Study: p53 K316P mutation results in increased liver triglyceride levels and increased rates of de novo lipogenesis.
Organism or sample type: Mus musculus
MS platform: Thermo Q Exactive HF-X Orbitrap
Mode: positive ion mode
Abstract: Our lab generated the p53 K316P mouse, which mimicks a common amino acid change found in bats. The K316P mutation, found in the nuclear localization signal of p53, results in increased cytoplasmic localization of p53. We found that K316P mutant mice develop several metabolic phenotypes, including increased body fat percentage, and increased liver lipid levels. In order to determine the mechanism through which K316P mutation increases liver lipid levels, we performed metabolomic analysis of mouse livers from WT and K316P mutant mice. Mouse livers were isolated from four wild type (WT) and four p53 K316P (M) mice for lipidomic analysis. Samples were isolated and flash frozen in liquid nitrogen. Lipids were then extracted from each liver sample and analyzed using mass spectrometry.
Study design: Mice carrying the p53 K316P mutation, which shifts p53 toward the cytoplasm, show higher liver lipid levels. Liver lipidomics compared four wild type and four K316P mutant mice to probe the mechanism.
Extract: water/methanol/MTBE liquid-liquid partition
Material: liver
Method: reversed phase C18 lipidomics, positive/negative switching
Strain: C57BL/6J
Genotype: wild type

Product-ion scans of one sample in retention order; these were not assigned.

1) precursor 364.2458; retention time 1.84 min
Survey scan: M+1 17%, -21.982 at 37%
peak_mz <- c(121.993, 122.003, 128.050, 187.831, 208.132, 208.985, 222.146, 241.838, 302.244, 320.256, 336.219, 347.257, 364.243)
abundance <- c(0.7, 0.8, 0.7, 0.6, 0.9, 0.7, 1.2, 0.6, 2.0, 1.9, 2.4, 0.9, 100.0)

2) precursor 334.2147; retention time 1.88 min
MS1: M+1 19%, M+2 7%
peak_mz <- c(217.575)
abundance <- c(100.0)

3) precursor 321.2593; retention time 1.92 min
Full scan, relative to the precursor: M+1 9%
peak_mz <- c(215.484, 280.264, 302.162, 321.259)
abundance <- c(3.2, 1.2, 0.8, 100.0)

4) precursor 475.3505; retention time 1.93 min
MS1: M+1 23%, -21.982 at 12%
peak_mz <- c(196.095, 210.110, 216.179, 224.126, 475.351)
abundance <- c(100.0, 15.1, 7.6, 18.4, 60.4)

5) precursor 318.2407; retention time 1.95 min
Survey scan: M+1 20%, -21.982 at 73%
peak_mz <- c(216.967, 318.241)
abundance <- c(1.8, 100.0)

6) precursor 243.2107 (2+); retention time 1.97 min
peak_mz <- c(105.070, 117.070, 131.086, 133.101, 142.159, 145.101, 147.117, 159.117, 161.132, 173.133, 187.149, 187.226, 215.356, 243.211)
abundance <- c(2.4, 2.7, 9.1, 3.1, 2.5, 9.0, 3.1, 8.8, 4.6, 10.0, 5.4, 2.4, 2.6, 100.0)

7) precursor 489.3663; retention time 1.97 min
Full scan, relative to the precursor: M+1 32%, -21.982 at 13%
peak_mz <- c(191.116, 194.116, 210.076, 210.110, 212.068, 220.130, 238.142, 302.170, 302.241, 318.241, 471.362, 489.368)
abundance <- c(6.0, 4.1, 2.5, 61.7, 2.1, 1.8, 6.3, 1.6, 2.3, 2.6, 2.2, 100.0)

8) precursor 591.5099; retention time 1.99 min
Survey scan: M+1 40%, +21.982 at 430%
peak_mz <- c(89.061, 102.142, 352.312, 421.998)
abundance <- c(100.0, 64.3, 65.9, 77.3)

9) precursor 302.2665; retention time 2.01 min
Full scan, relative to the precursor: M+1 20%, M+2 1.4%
peak_mz <- c(302.267)
abundance <- c(100.0)

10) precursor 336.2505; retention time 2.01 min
peak_mz <- c(90.076, 97.102, 115.951, 131.875, 154.200, 174.005, 180.100, 194.115, 208.129, 225.879, 261.945, 319.264, 336.251)
abundance <- c(1.0, 1.0, 1.0, 1.1, 1.2, 1.9, 3.4, 1.4, 1.0, 1.1, 1.1, 1.9, 100.0)

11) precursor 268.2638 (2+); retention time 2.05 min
peak_mz <- c(57.071, 69.071, 71.086, 81.071, 83.086, 95.086, 97.102, 109.102, 135.117, 212.120, 215.146, 233.226, 251.201, 268.264)
abundance <- c(3.5, 3.9, 3.9, 3.7, 4.1, 4.7, 4.8, 3.7, 3.4, 3.7, 3.6, 3.9, 4.4, 100.0)

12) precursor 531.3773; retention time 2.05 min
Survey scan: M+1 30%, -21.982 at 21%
peak_mz <- c(60.887, 146.981, 208.131, 209.926, 215.136, 252.121, 318.241, 531.376)
abundance <- c(7.7, 7.0, 43.1, 3.2, 21.8, 100.0, 5.0, 43.7)

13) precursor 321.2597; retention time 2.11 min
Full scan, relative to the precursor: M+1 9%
peak_mz <- c(54.017, 157.041, 190.910, 242.247, 280.264, 321.259)
abundance <- c(0.5, 0.5, 0.5, 0.5, 2.1, 100.0)

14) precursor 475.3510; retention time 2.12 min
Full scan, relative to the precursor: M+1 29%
peak_mz <- c(196.095, 210.110, 216.185, 224.125, 475.350)
abundance <- c(100.0, 5.8, 3.1, 6.0, 20.9)

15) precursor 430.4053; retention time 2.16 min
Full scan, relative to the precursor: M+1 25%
peak_mz <- c(60.983, 71.086, 81.070, 85.961, 145.102, 154.122, 159.117, 185.154, 187.148, 199.148, 311.296, 395.367, 412.358, 430.406)
abundance <- c(1.9, 1.4, 0.8, 0.7, 0.8, 0.8, 1.0, 2.2, 1.4, 0.9, 2.4, 1.5, 1.0, 100.0)

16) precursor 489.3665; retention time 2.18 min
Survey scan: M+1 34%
peak_mz <- c(210.110, 218.247, 489.367)
abundance <- c(100.0, 2.1, 26.9)

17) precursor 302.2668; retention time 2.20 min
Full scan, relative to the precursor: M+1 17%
peak_mz <- c(217.169, 302.267)
abundance <- c(0.7, 100.0)

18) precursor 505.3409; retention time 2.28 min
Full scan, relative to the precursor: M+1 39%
peak_mz <- c(210.110, 215.266, 226.084, 240.233, 318.242, 361.244, 456.951, 505.337)
abundance <- c(100.0, 16.3, 38.5, 4.6, 14.0, 3.2, 2.7, 62.6)

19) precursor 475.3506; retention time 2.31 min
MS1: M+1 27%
peak_mz <- c(196.094, 210.110, 475.351)
abundance <- c(100.0, 2.1, 15.1)

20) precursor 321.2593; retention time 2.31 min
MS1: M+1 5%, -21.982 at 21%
peak_mz <- c(95.085, 158.977, 280.265, 321.259)
abundance <- c(0.6, 0.5, 1.0, 100.0)

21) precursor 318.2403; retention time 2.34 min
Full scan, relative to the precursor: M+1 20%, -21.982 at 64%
peak_mz <- c(60.982, 318.240)
abundance <- c(1.0, 100.0)

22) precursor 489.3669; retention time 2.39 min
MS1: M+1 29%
peak_mz <- c(210.110, 217.221, 489.368)
abundance <- c(100.0, 2.2, 14.1)

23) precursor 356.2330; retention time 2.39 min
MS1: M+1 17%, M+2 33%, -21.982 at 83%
peak_mz <- c(320.256, 356.231)
abundance <- c(100.0, 3.3)

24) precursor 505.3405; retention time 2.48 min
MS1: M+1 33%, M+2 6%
peak_mz <- c(107.130, 149.086, 210.110, 224.124, 225.127, 226.084, 226.129, 238.277, 240.230, 318.240, 505.336)
abundance <- c(3.2, 3.9, 56.0, 9.1, 11.9, 53.8, 6.2, 3.0, 7.5, 5.7, 100.0)

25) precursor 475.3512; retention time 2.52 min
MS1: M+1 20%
peak_mz <- c(196.095, 215.270, 302.179, 475.351)
abundance <- c(100.0, 2.2, 3.4, 28.4)

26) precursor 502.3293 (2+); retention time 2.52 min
peak_mz <- c(71.086, 81.070, 86.097, 89.060, 95.086, 121.065, 125.000, 133.086, 163.015, 165.091, 291.231, 361.273, 443.255, 502.329)
abundance <- c(5.7, 4.9, 48.5, 13.3, 6.2, 5.7, 9.8, 9.6, 13.8, 5.6, 5.0, 13.9, 13.8, 100.0)

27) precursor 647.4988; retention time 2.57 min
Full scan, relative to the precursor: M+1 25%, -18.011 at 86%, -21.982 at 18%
peak_mz <- c(59.940, 89.060, 120.854, 194.115, 220.130, 318.240, 334.239, 336.253, 350.231, 505.362, 519.375, 605.023, 629.478, 647.493)
abundance <- c(1.3, 2.2, 1.4, 2.7, 6.4, 2.3, 2.5, 1.6, 3.8, 1.4, 1.6, 1.5, 2.3, 100.0)

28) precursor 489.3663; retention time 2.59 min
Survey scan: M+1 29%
peak_mz <- c(210.110, 216.591, 489.367)
abundance <- c(100.0, 2.3, 16.6)

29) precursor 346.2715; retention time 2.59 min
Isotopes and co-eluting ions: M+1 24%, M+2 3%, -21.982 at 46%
peak_mz <- c(217.094, 346.272)
abundance <- c(1.7, 100.0)

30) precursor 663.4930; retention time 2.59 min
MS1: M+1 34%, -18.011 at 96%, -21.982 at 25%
peak_mz <- c(60.978, 60.981, 194.115, 220.130, 236.125, 238.142, 302.156, 320.256, 366.226, 439.205, 495.265, 551.327, 645.479, 663.490)
abundance <- c(3.7, 5.3, 10.5, 6.8, 8.9, 4.8, 4.3, 14.2, 24.3, 5.5, 14.2, 5.8, 3.8, 100.0)
